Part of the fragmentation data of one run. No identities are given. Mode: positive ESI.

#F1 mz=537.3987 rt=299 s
>20%: [537.3997 244.0289 517.9134 230.0901 283.8476 362.1784 339.8300 277.2137 213.1274 253.9628 431.9409 246.1884 392.8466 332.8509 463.8351 490.5369 535.3149]
<20%: [258.9026 534.3621 370.7742 221.0006 234.9857]

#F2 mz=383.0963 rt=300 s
>20%: [298.0352 181.0757 217.0561 264.0046 182.0801 216.0460 218.0532 154.0585 127.0529 253.0134 202.9711 252.0502]
<20%: [153.9267 300.0343 233.0413 290.9943 168.0683 182.9712 300.0715 245.0380 158.9780 158.9301]

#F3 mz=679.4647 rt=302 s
>20%: [679.4555 290.8992]
<20%: [271.1366 364.1622 380.9222 395.1934 540.3415 249.1829 651.2051 441.8295 491.8647 668.1152 216.9773 438.1979 377.1480 379.0792 394.8097 577.6486 580.6806 593.2468 447.8324 149.0616]

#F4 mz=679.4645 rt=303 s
>20%: [679.4579]
<20%: [397.0913 217.0742 226.9402 315.1935 292.9024 334.0761 215.1198 519.3871 317.1400 596.2471 247.1671 441.8634 227.1681 250.1739 309.1311 323.6811 331.2047 333.9270 431.0896 445.2882 550.8535]

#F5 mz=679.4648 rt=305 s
>20%: [679.4614]
<20%: [234.0259 250.1960 523.4368 242.9144 613.1769 601.9424 607.3259 660.6416 604.1956 368.7349 378.8164 483.7812 595.9073 130.0669 603.0025 644.3725 428.9478 430.8296 459.9049 565.0281 572.3041]

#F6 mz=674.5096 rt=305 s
>20%: [345.0385 107.9667 581.0892 466.8715 325.8801 383.2532 515.7650 641.2488 121.0953 408.2383 432.8438 543.8458 543.4003 226.9493 635.4858 322.6973 146.0397 459.2393 545.3553 431.8257 524.7811 117.1009]

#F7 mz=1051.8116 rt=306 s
>20%: [537.3924 538.3890]
<20%: [539.4028 693.4530 218.8934 501.8210 540.3980 442.9900 731.1815 959.2223 492.8416 819.6748 250.1678 704.8785 220.1142 538.1517 711.9394 123.9328 350.4314 463.9475 671.6813 848.8027]

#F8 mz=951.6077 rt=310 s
>20%: [437.1905 438.1956]
<20%: [537.3959 156.0551 155.0671 437.0646 511.0513 431.1015 326.9691 288.1357 437.8181 685.0753 751.8128 303.1133 686.7538 364.8690 858.9558 740.8401 721.8882 326.8936 397.2376 425.9595]

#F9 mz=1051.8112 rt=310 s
>20%: [537.3975 538.3970 539.3525 539.3881]
<20%: [789.0343 430.9073 512.6995 184.0605 632.1576 671.1437 416.8971 512.8031 437.1812 589.8194 626.9987 892.7236 205.7909 999.7010 917.1578 712.6877 203.0987 371.1575]

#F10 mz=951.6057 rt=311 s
>20%: [437.1908 438.1887]
<20%: [439.1978 537.3835 284.2133 199.0545 224.0708 436.1812 482.9886 295.9113 185.1315 285.3486 344.1809 773.6960 427.3082 473.8985 75.9881 584.8225 237.7551 539.4168 436.9733 558.9973]

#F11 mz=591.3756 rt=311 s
>20%: [591.3711 437.1867 546.4196 455.1490 126.0666 315.9713 185.1098 545.3681 239.0181 381.0389 487.3464 409.1231 240.1703 309.8557 269.9876 438.1998 173.0800 213.1072 546.3870 547.3552 177.1492 302.8224]

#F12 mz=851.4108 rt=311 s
>20%: [437.1926 438.1929]
<20%: [439.1945 159.0883 302.9333 210.2202 274.9980 434.2317 222.8034 315.2464 569.7162 411.3443 537.4011 654.7198 807.9944 245.9293 425.9721 543.9519 232.2630 401.7451 371.0963 405.4037]

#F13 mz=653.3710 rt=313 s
>20%: [437.1910 438.1963 439.1991]
<20%: [386.1106 192.1100 607.3502 174.1423 243.0725 425.8451 227.1172 318.1653 249.0858 351.8783 430.0448 258.9478 368.9756 410.3199 607.8752 95.0840 115.0573 246.8793 298.9352]

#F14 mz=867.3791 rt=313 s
>20%: [453.1667 454.1684]
<20%: [455.1647 437.1891 368.8079 440.2340 155.9537 406.2626 451.2814 402.1849 389.8709 281.0119 336.9422 376.1177 420.8904 438.1876 743.0270 223.8628 326.1536 687.8985 382.8563 453.0802]

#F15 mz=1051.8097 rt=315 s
>20%: [537.3971 538.3923 320.7373 540.4023]
<20%: [539.3856 707.6603 470.3872 264.9976 350.9791 437.1734 833.2063 963.5478 277.2141 653.8193 302.8885 967.9146 276.0422 536.9285 620.0366 499.8607 541.4438 678.0303]

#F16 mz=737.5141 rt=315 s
>20%: [229.1102 499.9586 425.8122 537.3881 131.0562 437.2042 444.5032 482.9190 526.4008 124.9852 557.9723 706.6389 540.3977 575.2408 349.9693 695.4247 264.8907 391.2037 410.9653 454.7885 602.6651 437.1693]

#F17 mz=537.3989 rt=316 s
>20%: [336.1377 341.2291 119.0861 453.1802 183.0788 359.2221 330.9470 495.1672 221.1188 333.8718 459.0931 435.2021 203.1354 452.1977 198.8493 291.0381 391.0454 233.0277 237.9297 102.0884 208.9406 281.1677]

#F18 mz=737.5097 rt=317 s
>20%: [437.1987 575.2539 538.4135 580.2676 651.9971 128.9567 603.2063 719.1576 457.8104 373.3576 415.0659 538.7876 344.9674 489.0256 537.4062 573.7893 691.4399 585.8329 607.7021 629.0981 566.6174 315.9213]

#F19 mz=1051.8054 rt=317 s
>20%: [537.3924]
<20%: [538.3883 539.3965 822.0904 395.1574 537.4561 160.1064 295.3698 535.7612 742.7856 495.2336 538.1826 934.4589 219.0371 393.0672 536.6553 527.8939 838.0259 129.0494 780.1081 450.8317 548.0811]

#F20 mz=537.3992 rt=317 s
>20%: [537.3926]
<20%: [265.8665 379.4322 322.0448 389.3123 194.8841 397.2300 307.0069 250.9475 351.1505 252.9549 367.1959 368.8798 370.2189 535.3310 162.9118 311.0095 229.1402 354.9276 194.0930 360.8693 207.9352]

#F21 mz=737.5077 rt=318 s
>20%: [737.5079]
<20%: [437.1889 610.7047 633.0190 292.2248 441.8047 460.7682 301.1726 418.8177 405.1513 700.5986 443.9157 497.0831 680.6652 459.9301 614.0292 545.8615 565.6475 722.3059 735.7841 274.1340 342.9414]

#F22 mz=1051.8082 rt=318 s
>20%: [537.3922 538.3988]
<20%: [539.3998 902.8985 133.9819 129.0537 233.1162 373.2313 540.3860 876.7635 446.7424 393.9996 855.2388 891.1372 381.9487 394.7585 879.6773 959.8191 424.9376 536.1721 537.8648 872.6253]

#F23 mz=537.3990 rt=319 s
>20%: [537.3920 231.7782 370.1886 289.3368 449.1312 250.8040 187.1084 249.0482 132.9909 141.0536 425.1924]
<20%: [216.9864 344.7538 380.9033 338.9212 277.8972 359.2343 376.8780 355.9109 366.2928 369.1988 370.3839]

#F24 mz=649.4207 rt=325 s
>20%: [603.4004 408.9666 310.8624 235.1478 590.8021 401.7695 539.3898 380.1424 538.3687 546.6669 138.0371 198.9733 220.0345 604.3813 139.0679 344.2367 232.9190 546.3505 298.2200 594.3875 476.0897 526.7253]

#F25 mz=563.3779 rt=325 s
>20%: [563.3743 279.0964 114.9783 361.8647 538.2117 549.4253 293.1275 295.2064 328.1656 453.1475 541.5738 175.9461 517.8419 330.7560 362.8953 341.2263 376.1327 471.9167 328.9088 138.9271 404.7752 165.0811]

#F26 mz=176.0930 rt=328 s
>20%: [152.0608 151.0560 150.0454 169.0630 128.0655]
<20%: [84.0108 83.9524 127.0566 160.9666 149.9012 140.1731 75.8927 126.0420 57.9118 116.9694]

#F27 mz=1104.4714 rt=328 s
>20%: [398.1329 202.0443 399.1347]
<20%: [211.0488 241.0585 179.0839 203.0480 400.1401 174.0496 242.0607]

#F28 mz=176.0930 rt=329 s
>20%: [152.0611 104.0081 101.9640 151.0449 75.8719 145.0863 118.9452 150.0416 163.0694 91.0235 139.0561 160.1244 120.9551 169.0710]
<20%: [152.9013 174.0424 121.0448]

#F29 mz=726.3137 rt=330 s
>20%: [376.1492 179.0856]
<20%: [377.1490 263.0662 410.1219 132.1021 264.0713 84.8649 197.0239 237.0284 176.1177 199.0237 156.1722 443.0985 153.9095 271.0812 379.2773 588.5930 119.0104 161.9859 220.1613 265.0559]

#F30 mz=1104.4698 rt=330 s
>20%: [202.0442 398.1364 399.1357 211.0463 411.1266 637.5494 201.9993 64.0460 203.0507 256.0477 396.0727 618.1596 365.2345 400.1243 991.1368 365.4285 100.9956 174.0556 439.9410 297.2994 376.1634 484.0963]

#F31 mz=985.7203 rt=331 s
>20%: [537.3924 538.3972]
<20%: [539.3952 540.4107 437.7688 690.7769 239.0860 777.4271 309.3727 513.0292 538.4633 540.4903 582.2940 369.1821 443.6854 539.1333 434.8378 852.0527 437.2151 535.4676 341.9325 520.0861]

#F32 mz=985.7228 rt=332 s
>20%: [537.3923 538.3985]
<20%: [539.3943 540.3951 537.2897 541.4008 494.2828 539.5064 266.8476 530.0723 404.8911]

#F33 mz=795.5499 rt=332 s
>20%: [795.5416 537.3915]
<20%: [410.6583 787.5767 367.8791 487.3292 510.2559 680.3333 535.0945 565.8798 791.5867 226.9402 277.9137 439.7657 525.8802 390.8574 793.7807 538.4053 781.5335 344.9164 350.8672 486.7406]

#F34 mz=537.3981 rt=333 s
>20%: [537.3919]
<20%: [368.4213 433.3987 393.1350 365.2573 433.7260 156.9941 202.0536 266.8801 372.3668 290.8656 301.8985 226.9342 534.7123 535.3292 385.1569 510.1659 289.0287 325.1366 212.8691 251.0750 124.9896]

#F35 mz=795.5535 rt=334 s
>20%: [351.6655 537.3739 534.3948 447.8202 278.2025 618.5407 398.2900 639.1133 504.8347 702.6234 343.1185 507.4901 567.8748 168.8512 503.2260 207.0121 409.8402 668.8570 538.3904 449.0847 539.3848 756.9633]

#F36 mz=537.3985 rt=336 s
>20%: [537.3908]
<20%: [167.0946 320.3134 218.8286 256.2644 214.9127 287.8694 153.0048 420.9144 217.9844 220.9566 234.9922 494.7610 173.8929 133.0644 216.9813 134.9977 263.1186 277.1512 514.2157 158.9329 517.9097]

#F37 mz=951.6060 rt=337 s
>20%: [437.1925 537.3923 438.1951 538.4003]
<20%: [539.3986 237.1818 439.2018 512.8355 517.1807 371.6875 861.7712 735.9197 535.8547 440.1954 466.3169 285.0834 390.2950 395.3246 694.2812 207.1555 416.2357 436.4955]

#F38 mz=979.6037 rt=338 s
>20%: [465.1833 466.1902 350.6617 145.0190 464.1523 432.9258 290.1494 547.8718 954.5410 438.1971 465.1348 463.3122]
<20%: [789.9905 311.1251 537.3893 807.6144 467.1975 599.3852 612.7175 614.7786 466.8491 883.8433]

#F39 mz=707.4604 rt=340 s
>20%: [707.4536 661.4487 362.0912 349.2469 463.9808 265.9474 231.9111]
<20%: [248.1377 177.0511 226.9519 192.1042 563.2685 123.1140 385.2306 439.2435 228.9051 663.4468 228.1408 438.3388 537.3983 559.1569 205.0264]

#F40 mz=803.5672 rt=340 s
>20%: [537.3928 538.3962]
<20%: [539.3999 289.1534 369.2092 540.4012 409.2075 537.4983 403.1944 331.8604 503.5649 216.7897 429.0667 502.1010 487.1968 539.4583 132.0216 177.0300 234.0941 267.9832 362.0990 505.0981]

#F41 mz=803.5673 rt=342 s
>20%: [537.3907 538.3972]
<20%: [539.3738 289.1455 369.2523 278.8965 559.1525 242.9606 501.2185 288.9067 538.0540 490.6914 173.1821 327.2357 383.8570 536.2964 233.0858 370.8663 447.1799 369.2162 448.8862 564.5828]

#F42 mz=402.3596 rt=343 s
>20%: [283.2627 212.0990 132.0835 311.8949 185.0152 213.1684 222.0941 142.0031 327.3764]
<20%: [283.1777 377.1292 136.9472 194.0377 266.8997 365.1661 111.0031 241.1741 238.1329 157.8082 224.8731 376.7737 134.9676]

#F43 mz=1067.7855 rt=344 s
>20%: [553.3673 537.4095 313.1882 533.8062 503.8291 553.4821 610.1003 314.1930 882.6616 539.4127 219.0141 538.4094 554.3569 226.9526 583.8271 263.1895 426.7986 886.6042 391.1841 406.3704 555.3951]
<20%: [227.9548]

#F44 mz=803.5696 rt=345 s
>20%: [537.3969 801.4955 539.3969 538.3981 574.0103]
<20%: [551.7560 537.0212 282.9669 370.2041 471.8564 530.7391 633.6611 185.0912 311.8916 520.6857 514.1392 516.8099 580.3412 291.1103 289.1606 688.0546 369.1900]

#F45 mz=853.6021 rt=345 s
>20%: [538.3885 537.3986 675.1627 335.9307 401.8614 126.0601 338.1011 339.9482 539.3761 209.0707 329.1039 243.9486 292.0245 337.2381 540.5184 337.0916 135.0023 341.1786 544.9698 486.7937 745.2472 471.2513]

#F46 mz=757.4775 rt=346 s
>20%: [757.4700]
<20%: [723.0717 685.4046 150.8874 163.9373 171.0620 628.7003 732.7482 636.0930 287.1437 291.1441 490.2379 611.4973 304.8697 289.1540 393.1983 442.1230 538.3762 748.6901 271.1534 188.0707 347.9134]

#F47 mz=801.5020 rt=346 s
>20%: [537.3956 801.5001 538.4277 538.3923 90.9096 427.5061 504.0213 200.1964 355.1191]
<20%: [408.3026 242.9547 347.1639 326.9012 352.8386 730.9068 737.4701 539.4094 643.0847 366.1747 461.2760 539.3757 233.0830]

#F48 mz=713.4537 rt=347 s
>20%: [375.1875 270.8159 199.0896 209.0217 322.1183 259.1240 479.2434 570.7148 345.1716 271.1469 329.1073 385.3094 390.8024 199.1277 391.1763 549.6072 303.1414 376.8625 386.0951 398.7829 460.1225 485.7093]

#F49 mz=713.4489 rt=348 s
>20%: [713.4432]
<20%: [641.3442 347.1674 336.0909 218.9816 382.0927 625.0224 508.2615 132.9404 305.9478 220.9269 271.1402 391.0856 272.1013 319.1174 408.1898 435.2112 409.2038 143.0533 280.9113 405.4840 402.7952]

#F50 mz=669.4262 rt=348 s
>20%: [669.4169]
<20%: [537.3834 276.8198 291.0964 156.0727 509.3435 270.9239 284.8850 115.0893 193.2206 302.1649 171.0581 259.1207 557.9534 330.8535 378.8510 538.4005 315.1723 385.1685 392.2200 468.7137 214.1226]

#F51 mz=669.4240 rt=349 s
>20%: [669.4169]
<20%: [331.1614 537.3884 127.0362 575.6562 318.1653 385.1696 171.0984 222.9670 226.9433 265.1337 444.8936 538.3892 475.8073 666.0650 532.2163 332.1807 504.6738 514.0170 486.5782 528.0826 553.1075]

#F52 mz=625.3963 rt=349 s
>20%: [625.3892]
<20%: [199.0912 486.8943 112.0477 407.1732 477.0107 155.0773 302.7673 375.1943 111.0393 271.1337 116.0500 200.0950 232.0813 303.1366 398.3219 506.2803 391.1999 399.8726 478.5595 538.4193 622.4249]

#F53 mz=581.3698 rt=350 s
>20%: [581.3633]
<20%: [183.0954 477.3108 512.9691 321.1866 366.0415 171.1063 176.0227 112.0499 140.9165 231.1151 199.1108 188.1226 440.1792 279.2127 202.0226 242.9609 369.9474 230.1146 243.1129 331.1655 315.2220]

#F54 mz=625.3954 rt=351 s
>20%: [625.3936 375.1939 620.1756 169.0893 622.3981 258.9126 506.7238]
<20%: [188.0625 578.1997 552.1111 127.0362 202.0056 288.9205 316.9240 367.3335 603.4865 220.9240 329.1254 496.0767 155.0624 513.9984 171.0672]

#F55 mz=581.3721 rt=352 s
>20%: [306.1744 578.8558 76.0298 266.9551 188.9480 244.1196 340.1830 490.9920 574.0150 579.3287 240.9517 247.1078 412.1324 234.8824 163.9043 414.0945 495.1642 366.1673 414.8644 150.9975 410.1469 165.0069]

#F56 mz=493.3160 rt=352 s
>20%: [493.3130]
<20%: [243.1173 110.9738 169.0480 266.9096 366.1483 191.0303 215.0908 247.0859 220.9271 421.2099 183.1008 171.0621 266.1103 350.7706 491.2151 265.1144 329.0497 401.1515 419.1631 448.3093 217.1394]

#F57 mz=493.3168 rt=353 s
>20%: [493.3106 394.1476 220.9537]
<20%: [403.3911 201.9492 232.9586 366.0836 324.2296 380.1503 156.0729 350.8676 155.0724 373.3241 395.1467 127.0408 290.8421 419.0302 178.0752 348.9948 421.2291 248.0975 371.1621]

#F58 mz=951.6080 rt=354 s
>20%: [537.3943 438.1952 437.1949 273.9070 330.9806 634.3377 616.7556 287.0933 439.2195 563.1989 371.1621 437.3194 438.0065 571.3573 547.0302 847.8174 405.1605 438.3356 527.4017 103.1048 335.0121 434.2863]

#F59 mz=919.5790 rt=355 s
>20%: [677.9963 789.9894 537.3913 565.9601 407.1629 538.4037 538.3746 545.9550 407.1899 111.9866 403.1870 791.0327 259.9274 792.0015 808.0231 221.0069 856.1070 454.9583 865.4736 266.2953 707.0411 405.1830]

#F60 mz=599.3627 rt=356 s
>20%: [225.1106 365.2247 385.1651 137.0985 573.0706 383.7167 595.8484 590.8596 565.4630 456.5344 110.9715 253.2938 275.8999 423.2408 329.8152 371.1591 403.1665 404.1816 537.4034 121.0601 386.1573 289.8683]

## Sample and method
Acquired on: maXis
Run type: standard
Extract: methanol
Dose: 10 µM
Study: NIH Pharmacologically Active Library
